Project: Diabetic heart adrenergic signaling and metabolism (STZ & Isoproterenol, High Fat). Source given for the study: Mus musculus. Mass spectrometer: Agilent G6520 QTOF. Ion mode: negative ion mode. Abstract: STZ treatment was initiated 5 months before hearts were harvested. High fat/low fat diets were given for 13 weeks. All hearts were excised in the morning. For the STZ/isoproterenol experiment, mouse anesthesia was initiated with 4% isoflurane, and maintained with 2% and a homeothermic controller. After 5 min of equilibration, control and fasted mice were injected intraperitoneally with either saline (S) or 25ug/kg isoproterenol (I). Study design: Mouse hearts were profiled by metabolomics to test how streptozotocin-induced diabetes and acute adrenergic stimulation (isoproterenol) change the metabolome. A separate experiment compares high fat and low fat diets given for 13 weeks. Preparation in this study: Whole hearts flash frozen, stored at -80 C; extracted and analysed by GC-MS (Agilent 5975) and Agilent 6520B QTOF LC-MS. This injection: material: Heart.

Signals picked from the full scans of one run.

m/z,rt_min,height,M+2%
280.987,7.57,6.3e2,-
173.959,7.57,6.0e2,-
215.095,7.57,5.7e2,-
336.898,7.57,5.6e2,-
116.072,7.58,6.3e2,-
316.878,7.58,5.9e2,-
256.237,7.60,7.2e2,-
713.628,7.60,5.9e2,-
325.027,7.62,1.1e3,-
392.292,7.62,9.2e2,-
938.994,7.62,9.2e2,-
332.270,7.62,8.0e2,-
227.202,7.63,7.3e2,-
259.923,7.63,7.2e2,-
196.905,7.65,8.1e2,-
389.309,7.65,7.5e2,-
291.091,7.68,1.0e3,-
177.042,7.68,1.0e3,-
176.982,7.68,7.0e2,-
312.907,7.68,6.8e2,-
198.895,7.68,6.6e2,-
316.882,7.68,6.5e2,-
699.495,7.70,8.1e2,-
312.910,7.70,8.0e2,-
230.987,7.70,7.4e2,-
332.274,7.72,6.8e2,-
263.008,7.72,5.9e2,-
407.155,7.72,5.7e2,-
174.957,7.73,6.8e2,-
116.075,7.73,6.7e2,-
345.092,7.75,7.0e2,-
102.976,7.77,7.7e2,-
136.934,7.78,1.2e3,-
330.922,7.78,7.6e2,-
286.912,7.80,1.1e3,-
233.044,7.80,1.0e3,-
336.899,7.80,5.9e2,-
198.953,7.83,7.1e2,-
325.031,7.87,1.1e3,-
842.584,7.87,8.5e2,-
138.941,7.87,6.4e2,-
146.028,7.88,1.1e3,-
281.251,7.88,7.2e2,-
202.054,7.88,7.2e2,-
195.907,7.90,1.2e3,-
272.883,7.90,1.2e3,-
275.108,7.93,1.1e3,-
230.986,7.93,7.2e2,-
209.069,7.93,7.2e2,-
259.923,7.95,7.4e2,-
423.224,7.95,6.4e2,-
710.944,7.95,5.9e2,-
176.985,7.95,5.9e2,-
422.230,7.97,1.0e3,-
330.977,7.97,6.9e2,-
465.137,7.98,7.7e2,-
711.941,8.00,1.0e3,-
120.038,8.00,8.4e2,-
325.027,8.02,1.2e3,-
193.055,8.02,7.1e2,-
336.898,8.02,6.1e2,-
288.910,8.02,5.9e2,-
316.879,8.03,7.9e2,-
245.105,8.03,7.8e2,-
278.154,8.05,5.7e2,-
241.216,8.05,5.7e2,-
271.101,8.07,1.3e3,-
257.925,8.07,7.6e2,-
174.953,8.07,6.4e2,-
329.095,8.07,5.7e2,-
249.036,8.10,9.6e2,-
134.971,8.10,5.8e2,-
332.273,8.10,5.7e2,-
345.085,8.12,8.5e2,-
828.984,8.13,6.7e2,-
98.953,8.15,7.2e2,-
392.291,8.17,8.0e2,-
198.892,8.17,5.8e2,-
613.901,8.17,5.6e2,-
603.962,8.18,5.7e2,-
637.215,8.20,5.6e2,-
280.983,8.21,6.5e2,-
636.212,8.25,6.9e2,-
380.977,8.28,6.4e2,-
430.975,8.35,6.3e2,-
193.055,8.36,7.2e2,-
389.311,8.36,5.9e2,-
444.135,8.38,5.8e2,-
316.881,8.40,6.8e2,-
275.107,8.41,8.8e2,-
176.982,8.41,8.8e2,-
345.092,8.41,8.1e2,-
233.042,8.43,1.1e3,-
615.446,8.45,9.4e2,-
599.233,8.45,6.9e2,-
289.062,8.46,1.1e3,-
325.027,8.46,9.5e2,-
291.094,8.46,6.2e2,-
284.268,8.48,7.2e2,-
280.987,8.48,6.9e2,-
693.974,8.48,6.8e2,-
249.037,8.50,9.2e2,-
617.447,8.50,9.0e2,-
265.026,8.51,6.1e2,-
180.930,8.55,6.4e2,-
195.811,8.58,1.0e3,-
248.974,8.61,1.3e3,-
422.231,8.61,7.5e2,-
230.985,8.61,7.3e2,-
257.925,8.61,6.6e2,-
572.506,8.63,8.2e2,-
572.500,8.65,8.4e2,-
444.134,8.65,6.4e2,-
327.026,8.65,5.8e2,-
227.201,8.66,8.4e2,-
1122.012,8.66,7.8e2,-
196.906,8.66,7.2e2,-
134.972,8.66,5.9e2,-
176.898,8.68,1.0e3,-
256.234,8.68,9.1e2,-
281.249,8.68,6.9e2,-
291.101,8.68,6.1e2,-
176.982,8.70,1.1e3,-
275.106,8.70,1.0e3,-
406.162,8.70,8.1e2,-
870.619,8.70,6.4e2,-
256.238,8.71,7.6e2,-
465.129,8.71,7.6e2,-
284.269,8.75,6.2e2,-
572.502,8.76,9.0e2,-
246.901,8.78,8.5e2,-
723.497,8.78,7.4e2,-
258.853,8.78,6.8e2,-
603.960,8.80,7.1e2,-
280.986,8.80,6.8e2,-
784.618,8.81,7.6e2,-
599.238,8.81,5.9e2,-
156.951,8.81,5.9e2,-
195.909,8.83,6.3e2,-
265.149,8.83,5.6e2,-
286.911,8.84,8.4e2,-
200.890,8.84,8.2e2,-
573.497,8.88,1.0e3,-
274.053,8.89,9.9e2,-
284.268,8.89,8.3e2,-
613.901,8.91,5.7e2,-
599.233,8.93,6.1e2,-
289.065,8.94,9.4e2,-
256.852,8.94,8.7e2,-
152.941,8.94,6.1e2,-
265.029,8.96,6.6e2,-
173.957,8.96,6.2e2,-
196.904,8.96,6.1e2,-
198.957,8.98,9.5e2,-
844.604,8.98,7.9e2,-
392.292,8.98,6.5e2,-
199.803,8.98,5.9e2,-
877.949,8.98,5.7e2,-
210.932,8.99,8.8e2,-
195.907,8.99,6.9e2,-
275.105,9.01,8.6e2,-
444.135,9.01,6.7e2,-
230.984,9.03,6.8e2,-
240.881,9.03,6.2e2,-
176.902,9.03,6.1e2,-
430.978,9.03,5.7e2,-
214.144,9.04,8.3e2,-
286.903,9.04,7.8e2,-
157.124,9.04,6.3e2,-
465.125,9.11,7.8e2,-
784.620,9.11,6.8e2,-
330.978,9.11,6.3e2,-
152.884,9.13,6.8e2,-
256.855,9.14,1.1e3,-
228.932,9.14,6.8e2,-
160.843,9.16,9.9e2,-
138.942,9.16,7.0e2,-
180.997,9.16,6.5e2,-
174.956,9.18,6.7e2,-
111.002,9.21,7.1e2,-
367.245,9.23,8.4e2,-
256.851,9.24,1.2e3,-
177.041,9.24,9.8e2,-
723.498,9.24,6.2e2,-
265.028,9.24,5.9e2,-
380.974,9.26,5.7e2,-
280.984,9.28,6.9e2,-
136.934,9.29,1.0e3,-
637.207,9.31,1.1e3,-
345.091,9.31,8.8e2,-
120.039,9.31,8.2e2,-
710.946,9.31,6.4e2,-
128.034,9.33,5.7e2,-
156.954,9.36,8.3e2,-
1019.961,9.39,5.6e2,-
241.219,9.41,5.9e2,-
380.977,9.43,6.2e2,-
98.952,9.44,8.3e2,-
177.042,9.46,7.4e2,-
286.906,9.46,7.0e2,-
289.061,9.47,1.1e3,-
193.055,9.47,6.3e2,-
235.000,9.49,5.9e2,-
304.858,9.51,8.7e2,-
444.133,9.54,7.5e2,-
256.236,9.54,7.1e2,-
152.939,9.57,7.7e2,-
444.139,9.57,6.3e2,-
228.934,9.61,8.1e2,-
164.981,9.61,6.3e2,-
306.855,9.62,7.1e2,-
271.097,9.64,7.0e2,-
289.063,9.67,9.1e2,-
711.940,9.67,8.4e2,-
177.038,9.69,6.0e2,-
352.862,9.69,5.7e2,-
230.919,9.69,5.7e2,-
240.883,9.72,8.6e2,-
156.955,9.72,6.5e2,-
174.954,9.72,6.4e2,-
248.894,9.74,6.9e2,-
327.026,9.74,6.6e2,-
238.887,9.76,1.2e3,-
200.891,9.76,1.1e3,-
228.932,9.76,8.5e2,-
180.996,9.76,6.9e2,-
227.199,9.76,6.5e2,-
258.923,9.77,1.0e3,-
487.283,9.77,5.7e2,-
200.889,9.79,1.0e3,-
136.937,9.79,9.8e2,-
177.041,9.79,6.0e2,-
162.963,9.82,6.4e2,-
198.959,9.84,7.8e2,-
285.099,9.86,1.0e3,-
164.979,9.86,6.1e2,-
286.902,9.87,1.1e3,-
406.157,9.89,6.5e2,-
271.103,9.91,9.2e2,-
94.926,9.96,1.2e3,-
421.228,9.97,1.0e3,-
673.479,9.97,1.0e3,-
312.914,9.97,8.8e2,-
268.801,9.97,7.8e2,-
176.897,9.97,7.3e2,-
270.800,9.97,6.5e2,-
195.908,9.99,9.8e2,-
233.926,9.99,8.0e2,-
266.805,9.99,7.5e2,-
261.057,9.99,6.6e2,-
210.933,10.01,1.1e3,-
281.249,10.01,7.9e2,-
152.883,10.02,1.2e3,-
199.805,10.02,1.1e3,-
991.953,10.02,9.9e2,-
288.908,10.02,9.2e2,-
272.881,10.02,7.6e2,-
276.054,10.02,6.5e2,-
257.925,10.02,5.7e2,-
135.895,10.04,9.4e2,-
234.924,10.04,5.8e2,-
136.935,10.06,1.0e3,-
150.888,10.06,9.2e2,-
196.904,10.06,7.8e2,-
176.900,10.06,6.8e2,-
192.070,10.06,6.5e2,-
198.955,10.07,7.8e2,-
406.158,10.07,6.2e2,-
214.913,10.07,6.2e2,-
256.238,10.07,5.8e2,-
430.972,10.09,6.1e2,-
807.985,10.12,1.1e3,-
234.998,10.12,6.8e2,-
177.040,10.14,7.7e2,-
284.267,10.15,5.9e2,-
233.044,10.17,1.1e3,-
304.859,10.17,8.1e2,-
198.960,10.17,7.0e2,-
637.216,10.19,8.3e2,-
519.114,10.19,7.9e2,-
345.095,10.20,9.9e2,-
230.916,10.22,7.4e2,-
286.905,10.24,9.4e2,-
174.953,10.24,5.8e2,-
228.935,10.27,7.8e2,-
281.248,10.27,5.8e2,-
136.934,10.29,1.1e3,-
318.150,10.30,6.1e2,-
238.886,10.32,1.0e3,-
176.985,10.34,1.1e3,-
204.913,10.34,5.9e2,-
352.862,10.35,7.0e2,-
329.092,10.35,5.7e2,-
258.846,10.37,8.3e2,-
138.941,10.37,6.6e2,-
256.852,10.39,1.0e3,-
380.979,10.39,6.5e2,-
636.212,10.40,1.0e3,-
182.925,10.40,5.9e2,-
198.958,10.44,7.3e2,-
173.960,10.44,7.0e2,-
1122.032,10.44,5.9e2,-
271.100,10.45,8.7e2,-
275.107,10.45,8.1e2,-
164.979,10.45,7.3e2,-
673.478,10.47,7.2e2,-
230.922,10.47,5.6e2,-
233.045,10.49,1.0e3,-
263.008,10.49,6.3e2,-
238.887,10.50,8.5e2,-
330.981,10.50,6.2e2,-
1010.003,10.52,8.3e2,-
228.935,10.52,7.7e2,-
501.263,10.55,5.7e2,-
211.078,10.57,9.3e2,-
248.048,10.57,6.1e2,-
248.898,10.59,5.9e2,-
174.957,10.60,5.8e2,-
102.976,10.62,6.4e2,-
289.060,10.64,7.0e2,-
234.922,10.65,5.8e2,-
258.923,10.69,1.0e3,-
177.036,10.69,6.2e2,-
444.138,10.70,7.6e2,-
152.941,10.70,6.2e2,-
288.906,10.72,7.5e2,-
230.915,10.74,6.0e2,-
181.000,10.74,5.6e2,-
327.031,10.78,8.0e2,-
200.893,10.82,6.7e2,-
380.978,10.82,5.9e2,-
711.943,10.83,7.7e2,-
219.843,10.83,6.9e2,-
613.900,10.83,5.7e2,-
248.972,10.85,1.1e3,-
138.941,10.85,6.7e2,-
635.355,10.85,5.8e2,-
444.136,10.87,8.6e2,-
828.993,10.87,7.0e2,-
636.208,10.88,8.3e2,-
198.959,10.88,7.7e2,-
180.929,10.90,1.1e3,-
211.078,10.90,7.1e2,-
276.050,10.92,7.5e2,-
255.822,10.92,6.0e2,-
176.900,10.93,7.4e2,-
489.270,10.93,5.6e2,-
258.921,10.95,1.1e3,-
599.232,10.95,5.7e2,-
391.291,10.97,1.1e3,-
289.068,10.97,6.1e2,-
406.160,10.98,6.5e2,-
177.040,10.98,6.0e2,-
347.091,11.02,9.7e2,-
691.976,11.02,6.4e2,-
248.046,11.02,5.8e2,-
164.980,11.03,7.0e2,-
146.029,11.05,6.0e2,-
289.063,11.07,6.7e2,-
233.926,11.08,7.8e2,-
204.913,11.08,6.3e2,-
517.281,11.10,5.8e2,-
316.064,11.12,6.8e2,-
327.028,11.13,1.2e3,-
233.046,11.13,7.5e2,-
461.275,11.13,7.0e2,-
157.122,11.15,5.9e2,-
263.009,11.15,5.8e2,-
130.993,11.15,5.8e2,-
487.284,11.17,1.0e3,-
472.243,11.17,7.0e2,-
637.208,11.18,1.0e3,-
326.029,11.20,5.8e2,-
120.039,11.22,7.7e2,-
501.264,11.22,7.1e2,-
152.938,11.22,7.0e2,-
211.082,11.22,6.9e2,-
138.941,11.22,6.8e2,-
192.071,11.22,5.8e2,-
329.093,11.23,9.3e2,-
636.214,11.23,8.6e2,-
257.819,11.23,6.0e2,-
134.974,11.23,5.6e2,-
521.110,11.25,6.0e2,-
711.945,11.27,8.1e2,-
198.957,11.27,7.5e2,-
432.260,11.28,5.9e2,-
938.992,11.30,7.1e2,-
173.958,11.30,6.7e2,-
515.284,11.32,5.7e2,-
317.101,11.33,7.2e2,-
172.832,11.33,5.7e2,-
347.090,11.35,9.0e2,-
517.274,11.35,5.9e2,-
285.100,11.37,1.0e3,-
637.211,11.37,8.8e2,-
673.475,11.37,7.0e2,-
102.976,11.38,6.7e2,-
276.050,11.40,1.0e3,-
489.280,11.40,9.0e2,-
